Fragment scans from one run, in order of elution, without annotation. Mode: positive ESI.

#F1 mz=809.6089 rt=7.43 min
#mass/charge | Abund
134.0996 | 3
135.1106 | 3
136.1076 | 2
150.1291 | 100
151.1322 | 4
235.0943 | 2
469.3088 | 3
527.3605 | 13
528.3661 | 3
809.6148 | 42

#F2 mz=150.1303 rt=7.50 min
#mass/charge | Abund
120.0854 | 3
134.0972 | 11
135.1054 | 67
136.1098 | 5
150.1296 | 100

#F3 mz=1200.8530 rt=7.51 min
#mass/charge | Abund
537.3989 | 100
538.3999 | 34
539.4003 | 9
685.4385 | 42
686.4397 | 17
687.4438 | 5

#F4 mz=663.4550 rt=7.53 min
#mass/charge | Abund
327.0823 | 10
383.1427 | 33
384.1477 | 10
439.2056 | 50
440.2071 | 16
441.2103 | 3
495.2679 | 100
496.2701 | 28
497.2747 | 5
551.3306 | 40
552.3361 | 15
553.3383 | 3
607.3934 | 13
608.3978 | 4

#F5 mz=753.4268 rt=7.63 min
#mass/charge | Abund
263.1341 | 6
469.2972 | 11
684.5394 | 6
685.4360 | 100
686.4414 | 87
686.8186 | 5
687.4398 | 10
709.3693 | 5
749.5809 | 13
750.1887 | 8
750.5812 | 10
750.8320 | 10
751.5918 | 8

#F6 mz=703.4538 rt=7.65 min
#mass/charge | Abund
226.9526 | 28
286.1429 | 25
350.1584 | 42
389.2336 | 55
390.2375 | 33
403.2440 | 36
479.2542 | 42
495.2672 | 44
551.3171 | 36
591.3885 | 100
592.3844 | 47
607.3846 | 34
700.4897 | 25
701.5353 | 51

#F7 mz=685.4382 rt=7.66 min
#mass/charge | Abund
685.5607 | 100

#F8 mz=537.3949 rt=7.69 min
#mass/charge | Abund
369.2721 | 51
535.5413 | 100

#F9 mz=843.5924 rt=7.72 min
#mass/charge | Abund
591.5082 | 15
641.5544 | 15
713.6028 | 17
777.5730 | 19
839.3618 | 14
839.7669 | 35
840.3235 | 22
840.7590 | 43
841.3124 | 24
841.7758 | 100
842.0855 | 21

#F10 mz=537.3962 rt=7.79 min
#mass/charge | Abund
227.1772 | 100
535.5047 | 60

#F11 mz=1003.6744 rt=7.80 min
#mass/charge | Abund
285.1622 | 68
303.1801 | 60
313.1615 | 96
331.1765 | 95
332.1776 | 50
333.1935 | 40
359.1699 | 56
377.1887 | 97
378.1965 | 44
828.7056 | 47
943.8241 | 70
944.8145 | 56
1000.8756 | 73
1001.8865 | 100

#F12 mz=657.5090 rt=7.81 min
#mass/charge | Abund
150.1459 | 10
315.2150 | 7
317.2285 | 100
318.2338 | 24
345.2653 | 23
347.2726 | 5
361.2966 | 13
375.3139 | 10
499.4980 | 23
500.4930 | 5
547.4796 | 7
654.2012 | 5
654.6423 | 9
655.6372 | 6

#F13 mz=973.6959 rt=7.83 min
#mass/charge | Abund
287.1421 | 40
305.1718 | 33
307.1705 | 29
577.3972 | 38
689.5518 | 68
749.5876 | 24
801.6865 | 56
802.7151 | 53
861.7211 | 58
913.8387 | 100
914.8456 | 66
915.8406 | 33
970.9088 | 80
971.9017 | 92

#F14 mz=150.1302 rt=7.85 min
#mass/charge | Abund
120.1026 | 2
134.1212 | 12
135.1295 | 100
136.1326 | 10

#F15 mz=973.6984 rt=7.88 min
#mass/charge | Abund
259.1446 | 30
287.1464 | 28
305.1629 | 38
333.1538 | 31
351.1698 | 40
689.5560 | 45
745.6173 | 22
801.6968 | 51
802.7044 | 30
861.7274 | 24
913.8447 | 100
914.8404 | 33
970.9047 | 41
971.9025 | 81

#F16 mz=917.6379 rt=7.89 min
#mass/charge | Abund
287.1499 | 26
351.1719 | 49
521.3334 | 38
633.4778 | 53
690.5468 | 37
745.6126 | 80
746.6262 | 56
802.6929 | 30
805.6548 | 36
857.7703 | 100
858.7733 | 65
859.7859 | 25
914.8378 | 93
915.8489 | 57

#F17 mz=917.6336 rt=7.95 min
#mass/charge | Abund
259.1950 | 35
287.2000 | 33
305.2184 | 30
333.2234 | 37
351.2377 | 61
633.5918 | 60
634.5964 | 28
745.7614 | 100
746.7661 | 48
805.8080 | 35
857.9312 | 100
858.9340 | 56
915.0094 | 56
916.0136 | 56

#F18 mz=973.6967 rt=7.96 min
#mass/charge | Abund
287.2008 | 29
333.2234 | 41
351.2431 | 75
577.5080 | 48
689.6825 | 74
801.8515 | 100
802.8542 | 49
858.9199 | 29
861.9030 | 51
914.0159 | 90
915.0167 | 73
916.0313 | 26
971.0975 | 29
972.0961 | 96

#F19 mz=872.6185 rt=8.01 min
#mass/charge | Abund
150.1863 | 15
212.1993 | 100
213.1984 | 18
763.8235 | 16
804.8890 | 14
860.2996 | 13
867.9964 | 10
868.9802 | 14
869.9813 | 28
870.9602 | 54

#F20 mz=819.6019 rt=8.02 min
#mass/charge | Abund
150.1827 | 67
308.2668 | 31
346.3997 | 25
392.4264 | 74
549.6164 | 28
550.6163 | 42
551.6230 | 21
595.5682 | 29
663.8010 | 24
705.7171 | 22
706.7828 | 57
707.7351 | 100
708.7462 | 74
817.8991 | 78

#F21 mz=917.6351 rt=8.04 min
#mass/charge | Abund
287.2057 | 23
305.2218 | 28
333.2241 | 37
351.2405 | 75
633.6041 | 41
634.5917 | 30
745.7623 | 90
746.7668 | 42
805.8040 | 31
857.9370 | 100
858.9429 | 68
859.9457 | 23
915.0210 | 30
916.0250 | 27

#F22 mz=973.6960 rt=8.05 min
#mass/charge | Abund
287.1992 | 51
305.2219 | 23
333.2252 | 35
351.2394 | 50
465.3486 | 25
577.5151 | 49
689.6860 | 87
690.6958 | 37
801.8533 | 100
802.8555 | 25
914.0249 | 79
915.0273 | 46
971.1006 | 29
972.0957 | 82

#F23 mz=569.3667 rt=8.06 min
#mass/charge | Abund
159.0221 | 49
227.0382 | 100

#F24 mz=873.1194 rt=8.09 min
#mass/charge | Abund
150.1828 | 15
212.2012 | 100
213.1994 | 16
431.0818 | 15
569.5914 | 18
615.7089 | 23
761.8172 | 22
767.8420 | 21
804.9003 | 17
810.0116 | 28
868.9834 | 24
869.9634 | 78
870.2920 | 20
870.9719 | 41

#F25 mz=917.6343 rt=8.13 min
#mass/charge | Abund
259.1915 | 37
287.2001 | 52
305.2211 | 56
311.2284 | 29
315.2042 | 64
333.2230 | 83
351.2423 | 100
633.5957 | 64
745.7684 | 76
805.8171 | 42
857.9377 | 75
858.9388 | 52
859.9503 | 43
916.0162 | 43

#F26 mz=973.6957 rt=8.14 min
#mass/charge | Abund
259.1947 | 30
287.2024 | 26
333.2234 | 41
351.2446 | 60
577.5184 | 37
689.6852 | 72
690.6874 | 40
801.8591 | 69
861.9012 | 35
914.0189 | 100
915.0262 | 51
916.0305 | 31
971.1028 | 26
972.1018 | 43

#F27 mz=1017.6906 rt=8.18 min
#mass/charge | Abund
257.2178 | 37
285.2183 | 32
303.2371 | 85
321.2542 | 42
349.2623 | 100
367.2835 | 34
406.3417 | 28
673.6522 | 28
955.0549 | 49
956.0671 | 35
958.0258 | 61
959.0436 | 38
1015.1086 | 78
1016.1213 | 80

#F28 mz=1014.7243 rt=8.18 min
#mass/charge | Abund
285.2199 | 31
303.2358 | 69
331.2479 | 35
342.3001 | 34
349.2617 | 100
388.3233 | 33
406.3403 | 44
670.6796 | 53
673.6443 | 31
782.8524 | 39
953.0470 | 47
955.0630 | 54
958.0341 | 42
1013.0900 | 97

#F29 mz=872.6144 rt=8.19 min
#mass/charge | Abund
212.2013 | 100
227.0448 | 11
363.0623 | 18
465.0386 | 17
716.7761 | 14
735.3853 | 17
868.9594 | 20
869.9670 | 60
870.9755 | 66

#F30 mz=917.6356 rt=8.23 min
#mass/charge | Abund
259.1925 | 52
287.1993 | 55
293.2806 | 64
305.2209 | 61
311.2307 | 49
333.2282 | 43
351.2439 | 100
352.2406 | 35
633.5981 | 62
745.7675 | 68
857.9413 | 83
858.9438 | 77
915.0250 | 44
916.0195 | 34

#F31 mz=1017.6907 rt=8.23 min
#mass/charge | Abund
257.2162 | 26
285.2209 | 44
303.2411 | 55
321.2558 | 27
331.2466 | 31
349.2609 | 100
367.2803 | 18
673.6548 | 21
955.0736 | 26
956.0652 | 26
958.0356 | 46
959.0364 | 22
1015.1165 | 31
1016.1251 | 73

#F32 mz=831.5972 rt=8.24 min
#mass/charge | Abund
227.0391 | 10
265.1691 | 11
477.4006 | 10
495.4094 | 9
589.5597 | 15
607.5790 | 44
608.5770 | 14
663.6483 | 10
685.7010 | 8
719.7437 | 100
720.7474 | 25
721.7578 | 16
783.8456 | 7
829.9308 | 11

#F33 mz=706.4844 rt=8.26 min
#mass/charge | Abund
150.1906 | 36
228.0368 | 21
363.0653 | 41
592.5507 | 29
607.6064 | 38
642.5117 | 30
659.7238 | 30
663.7209 | 20
686.3926 | 36
702.8297 | 24
703.2760 | 32
703.8209 | 100
704.8297 | 83

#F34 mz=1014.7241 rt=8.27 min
#mass/charge | Abund
285.2214 | 28
303.2359 | 61
314.2922 | 36
331.2433 | 32
349.2623 | 100
367.2822 | 28
406.3357 | 26
670.6736 | 37
782.8481 | 44
842.8913 | 30
955.0670 | 67
956.0618 | 28
958.0257 | 28
1013.0863 | 48

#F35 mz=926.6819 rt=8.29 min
#mass/charge | Abund
233.1705 | 34
462.3587 | 36
590.5219 | 38
643.6875 | 49
644.6725 | 60
646.6132 | 31
655.7130 | 60
702.6837 | 73
704.6847 | 42
756.8200 | 57
814.8577 | 100
815.8637 | 41
816.8654 | 44
868.9807 | 51

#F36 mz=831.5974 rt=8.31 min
#mass/charge | Abund
265.1812 | 6
421.2980 | 6
477.3899 | 8
495.4018 | 16
533.4791 | 9
551.4821 | 11
589.5574 | 12
607.5724 | 61
608.5699 | 25
663.6512 | 9
685.7117 | 6
719.7402 | 100
720.7412 | 37
721.7536 | 15

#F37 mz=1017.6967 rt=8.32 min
#mass/charge | Abund
285.2239 | 45
296.2770 | 21
303.2377 | 44
331.2427 | 44
349.2612 | 100
350.2620 | 19
367.2794 | 26
671.6886 | 18
955.0639 | 28
958.0301 | 25
959.0247 | 19
1014.0984 | 26
1015.0988 | 78
1016.1112 | 53

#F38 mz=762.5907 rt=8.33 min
#mass/charge | Abund
227.0355 | 36
260.2243 | 27
262.2415 | 34
288.2372 | 32
334.2573 | 23
362.3345 | 24
380.3465 | 27
427.3787 | 28
492.5130 | 46
494.5339 | 52
538.5408 | 38
650.7091 | 100
651.7146 | 50
759.8534 | 30

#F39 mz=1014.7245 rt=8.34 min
#mass/charge | Abund
285.2201 | 41
296.2771 | 40
303.2382 | 45
331.2448 | 43
349.2621 | 100
367.2831 | 31
388.3250 | 39
670.6824 | 38
782.8503 | 44
840.8595 | 37
843.9061 | 34
955.0615 | 82
956.0592 | 68
1013.0808 | 54

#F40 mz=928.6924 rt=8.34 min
#mass/charge | Abund
323.2286 | 20
532.4888 | 23
592.5204 | 19
644.6627 | 21
702.6849 | 21
756.8152 | 22
757.8221 | 20
814.8505 | 56
815.8646 | 21
816.8701 | 21
868.9838 | 40
869.9867 | 23
926.0513 | 23
927.0223 | 100

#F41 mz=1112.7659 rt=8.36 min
#mass/charge | Abund
334.3016 | 35
352.3233 | 88
353.3191 | 32
370.3384 | 26
380.3304 | 48
398.3418 | 70
444.3629 | 62
445.3709 | 42
768.7623 | 27
880.9174 | 30
881.9075 | 42
993.0821 | 27
1053.1300 | 100
1054.1514 | 29

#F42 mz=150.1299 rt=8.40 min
#mass/charge | Abund
120.1240 | 2
134.1449 | 15
135.1541 | 100
136.1569 | 12

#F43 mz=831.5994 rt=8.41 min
#mass/charge | Abund
391.4240 | 15
421.2930 | 8
477.3853 | 11
495.3955 | 21
533.4662 | 24
551.4763 | 11
589.5516 | 14
607.5693 | 61
608.5676 | 24
645.6309 | 11
663.6527 | 13
719.7341 | 100
720.7367 | 46
721.7372 | 11

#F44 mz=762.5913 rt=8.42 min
#mass/charge | Abund
260.2300 | 41
306.2504 | 22
362.3367 | 23
380.3470 | 24
418.4146 | 28
426.3677 | 29
492.5131 | 33
494.5277 | 42
538.5274 | 75
606.6851 | 23
650.7037 | 100
651.7086 | 26
759.8535 | 44
760.8502 | 22

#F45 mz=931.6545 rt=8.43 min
#mass/charge | Abund
259.1883 | 69
277.2085 | 43
305.2156 | 64
323.2335 | 63
532.4825 | 43
644.6460 | 40
647.6148 | 41
756.8149 | 44
759.7789 | 63
871.9476 | 74
872.9531 | 46
928.0313 | 44
929.0267 | 100
930.0338 | 71

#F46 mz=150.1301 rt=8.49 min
#mass/charge | Abund
120.1248 | 3
134.1431 | 10
135.1515 | 100
136.1561 | 12

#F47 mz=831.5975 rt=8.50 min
#mass/charge | Abund
285.1985 | 9
477.3640 | 17
495.3915 | 14
533.4517 | 9
551.4669 | 12
589.5380 | 18
607.5523 | 61
608.5504 | 13
663.6334 | 7
719.7180 | 100
720.7153 | 47
721.7271 | 15
773.8619 | 9
775.8022 | 8

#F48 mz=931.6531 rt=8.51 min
#mass/charge | Abund
259.1902 | 45
277.2024 | 30
305.2140 | 45
323.2230 | 100
587.5549 | 26
644.6293 | 29
647.5980 | 39
756.8063 | 28
759.7615 | 37
869.9600 | 30
871.9334 | 78
872.9279 | 36
929.0081 | 63
930.0051 | 67

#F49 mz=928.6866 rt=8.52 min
#mass/charge | Abund
259.1908 | 36
277.2044 | 52
305.2109 | 78
323.2252 | 72
532.4671 | 44
644.6332 | 45
756.7914 | 61
759.7668 | 65
819.7985 | 41
868.9643 | 65
869.9647 | 44
871.9280 | 100
872.9283 | 59
926.9876 | 83

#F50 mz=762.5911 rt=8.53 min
#mass/charge | Abund
128.0809 | 30
260.2210 | 58
288.2193 | 39
306.2463 | 28
316.3049 | 32
362.3204 | 38
492.5050 | 46
538.5246 | 37
604.6779 | 33
606.6812 | 40
613.6018 | 27
650.6883 | 100
651.6876 | 29
760.8359 | 47

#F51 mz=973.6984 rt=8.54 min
#mass/charge | Abund
259.1870 | 30
269.1729 | 24
287.1913 | 43
305.2087 | 47
333.2094 | 59
351.2318 | 100
352.2336 | 29
577.4937 | 32
689.6533 | 35
801.8205 | 45
802.8206 | 51
913.9935 | 72
914.9939 | 46
972.0685 | 30

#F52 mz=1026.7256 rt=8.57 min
#mass/charge | Abund
280.2639 | 29
308.2716 | 63
326.2872 | 46
354.2881 | 61
372.3112 | 55
400.3134 | 54
418.3321 | 100
570.4958 | 55
682.6646 | 66
794.8282 | 41
854.8684 | 45
906.9985 | 32
967.0361 | 96
968.0356 | 48

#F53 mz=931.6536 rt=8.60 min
#mass/charge | Abund
259.1411 | 30
277.1500 | 22
305.1587 | 52
323.1695 | 100
532.3764 | 18
644.5314 | 18
699.6016 | 20
759.6379 | 29
868.8207 | 18
869.8047 | 21
871.7795 | 49
872.7823 | 25
928.8450 | 37
929.8448 | 47

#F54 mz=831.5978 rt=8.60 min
#mass/charge | Abund
158.9910 | 25
216.9599 | 14
226.9890 | 38
336.2717 | 12
477.3006 | 16
495.3029 | 22
533.3702 | 13
551.3755 | 17
589.4437 | 24
607.4465 | 55
608.4532 | 14
719.5959 | 100
720.5923 | 41
721.5966 | 16

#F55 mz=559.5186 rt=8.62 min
#mass/charge | Abund
158.9900 | 100
216.9564 | 44
218.9611 | 71
227.0048 | 59
524.3872 | 57
556.6530 | 37
557.5812 | 67

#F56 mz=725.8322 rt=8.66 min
#mass/charge | Abund
150.1528 | 22
340.7404 | 15
420.9820 | 12
685.5547 | 100
686.5532 | 58
721.6523 | 13
721.8662 | 11
722.5464 | 12
722.6819 | 21
723.6419 | 21

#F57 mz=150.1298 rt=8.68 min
#mass/charge | Abund
120.0787 | 1
134.0974 | 9
135.1051 | 62
136.1097 | 6
148.1098 | 1
150.1297 | 100

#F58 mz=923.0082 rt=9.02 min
#mass/charge | Abund
321.9251 | 57
339.9408 | 64
431.9435 | 33
451.9528 | 21
565.9552 | 19
609.0561 | 26
657.9707 | 18
677.9818 | 43
678.9886 | 16
712.0783 | 28
789.9822 | 100
790.9796 | 25
805.8096 | 26
923.0015 | 60

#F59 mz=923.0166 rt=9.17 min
#mass/charge | Abund
285.1709 | 17
321.9385 | 23
565.9655 | 15
566.9586 | 20
605.3794 | 17
657.9714 | 26
677.9755 | 43
687.6259 | 18
693.1867 | 19
720.5905 | 18
746.6431 | 21
762.2961 | 18
789.9943 | 48
923.0192 | 100

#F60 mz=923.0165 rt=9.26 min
#mass/charge | Abund
250.9123 | 20
276.9814 | 26
321.9299 | 20
411.9356 | 12
453.9544 | 15
563.9683 | 12
565.9624 | 44
635.9496 | 16
677.9824 | 47
693.1385 | 19
789.9926 | 61
791.0084 | 18
923.0178 | 100

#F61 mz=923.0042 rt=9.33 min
#mass/charge | Abund
341.9394 | 30
342.9304 | 44
433.9280 | 36
453.9469 | 31
483.7149 | 20
544.9514 | 16
545.9604 | 15
565.9627 | 29
631.6495 | 25
655.4033 | 21
677.9749 | 78
678.9482 | 34
789.9880 | 100
790.9798 | 30

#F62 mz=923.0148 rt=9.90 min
#mass/charge | Abund
321.9348 | 27
433.9444 | 39
449.9487 | 31
453.9630 | 27
543.9503 | 17
565.9530 | 27
566.9533 | 28
611.7658 | 25
675.9717 | 47
677.9773 | 86
720.6612 | 25
790.0035 | 82
790.9747 | 33
923.0218 | 100

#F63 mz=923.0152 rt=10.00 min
#mass/charge | Abund
319.9400 | 20
321.9387 | 27
360.9331 | 27
452.9368 | 19
543.9737 | 35
545.9677 | 30
565.9714 | 32
566.9434 | 39
660.6362 | 39
677.9844 | 100
789.9966 | 76
790.9923 | 37
923.0060 | 99

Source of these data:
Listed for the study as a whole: unidentified soil organisms, unidentified plant colonizing microorganisms
Instrument: micrOTOF-Q II
Preparation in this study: Swabs soaked in ethyl acetate used to sample plant surfaces and soil; extracts analysed by LC-MS on a micrOTOF-Q II.
Run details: extract: ethyl acetate; material: leaf swab
Dataset: Tomato Plant 3D Swabs with controls
MassIVE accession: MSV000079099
